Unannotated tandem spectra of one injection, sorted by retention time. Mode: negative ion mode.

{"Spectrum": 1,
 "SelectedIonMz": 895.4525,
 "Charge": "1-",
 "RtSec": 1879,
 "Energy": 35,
 "data": {"313.253": 80, "325.200": 44, "343.226": 222, "533.494": 96, "550.384": 84, "551.476": 183, "590.314": 42, "680.346": 86, "719.370": 121, "731.381": 44, "748.400": 61, "847.545": 190, "850.516": 63, "851.485": 44, "859.445": 40, "865.502": 486, "876.429": 132, "877.459": 999}}

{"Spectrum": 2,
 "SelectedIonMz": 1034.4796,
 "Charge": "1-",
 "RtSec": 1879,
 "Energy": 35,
 "data": {"432.293": 46, "712.333": 44, "729.394": 57, "902.543": 50, "903.509": 66, "920.551": 70, "969.473": 54, "986.529": 56, "987.557": 132, "991.519": 54, "998.523": 61, "999.468": 180, "1000.436": 79, "1004.674": 68, "1005.508": 138, "1016.476": 368, "1017.459": 999, "1018.457": 317}}

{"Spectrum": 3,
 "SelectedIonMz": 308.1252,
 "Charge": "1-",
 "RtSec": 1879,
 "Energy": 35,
 "data": {"129.973": 360, "143.069": 75, "147.003": 114, "163.974": 991, "234.091": 482, "246.160": 43, "278.105": 999, "290.182": 306}}

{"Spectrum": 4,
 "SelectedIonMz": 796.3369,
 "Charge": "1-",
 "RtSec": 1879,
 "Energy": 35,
 "data": {"450.440": 43, "468.419": 100, "553.516": 161, "554.394": 50, "761.460": 60, "777.728": 218, "778.422": 999, "779.533": 119}}

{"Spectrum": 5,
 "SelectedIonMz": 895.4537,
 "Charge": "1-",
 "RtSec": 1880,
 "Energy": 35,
 "data": {"313.211": 81, "325.226": 58, "343.153": 256, "533.407": 60, "550.390": 56, "551.467": 194, "590.410": 47, "638.428": 47, "680.559": 50, "701.455": 63, "719.419": 125, "731.466": 68, "847.462": 187, "850.470": 81, "859.521": 43, "865.604": 532, "876.667": 160, "877.486": 999, "878.495": 47}}

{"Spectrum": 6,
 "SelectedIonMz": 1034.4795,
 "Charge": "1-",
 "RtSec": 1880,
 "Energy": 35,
 "data": {"730.491": 42, "902.670": 71, "903.560": 47, "920.622": 65, "969.515": 88, "986.498": 68, "987.477": 145, "998.430": 64, "999.477": 193, "1000.520": 76, "1004.498": 57, "1005.615": 151, "1016.479": 393, "1017.482": 999, "1018.506": 285}}

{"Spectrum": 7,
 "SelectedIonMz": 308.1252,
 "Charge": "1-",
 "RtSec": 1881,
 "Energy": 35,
 "data": {"130.059": 394, "143.065": 77, "147.034": 94, "164.004": 999, "234.199": 453, "246.225": 55, "278.171": 982, "290.168": 366}}

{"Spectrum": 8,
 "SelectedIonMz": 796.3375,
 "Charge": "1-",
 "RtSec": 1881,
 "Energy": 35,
 "data": {"468.384": 67, "553.467": 55, "554.469": 41, "734.532": 64, "777.572": 282, "778.384": 999, "779.514": 64}}

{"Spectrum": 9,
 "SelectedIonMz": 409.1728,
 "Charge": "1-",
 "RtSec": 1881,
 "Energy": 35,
 "data": {"308.175": 143, "365.195": 999, "390.199": 48}}

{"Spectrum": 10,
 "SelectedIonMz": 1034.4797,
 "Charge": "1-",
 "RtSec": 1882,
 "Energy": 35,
 "data": {"432.218": 50, "530.373": 55, "583.337": 43, "601.432": 42, "711.324": 49, "712.368": 41, "729.402": 91, "902.464": 70, "903.458": 45, "919.523": 45, "920.502": 65, "969.504": 50, "986.500": 129, "987.468": 133, "998.428": 119, "999.501": 222, "1000.499": 63, "1004.472": 128, "1005.581": 113, "1016.529": 939, "1017.453": 999, "1018.559": 260}}

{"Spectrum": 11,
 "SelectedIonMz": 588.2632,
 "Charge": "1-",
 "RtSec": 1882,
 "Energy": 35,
 "data": {"543.755": 55, "544.365": 166, "552.349": 114, "553.312": 57, "569.513": 356, "570.340": 999, "571.287": 545}}

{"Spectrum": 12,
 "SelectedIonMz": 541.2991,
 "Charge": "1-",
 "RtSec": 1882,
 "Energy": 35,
 "data": {"412.317": 52, "497.354": 999, "523.321": 48}}

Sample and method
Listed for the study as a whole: food metagenome, blank sample
MS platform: LTQ-FT (Thermo Fisher Scientific)
This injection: food: Natto; organism: food metagenome
Dataset: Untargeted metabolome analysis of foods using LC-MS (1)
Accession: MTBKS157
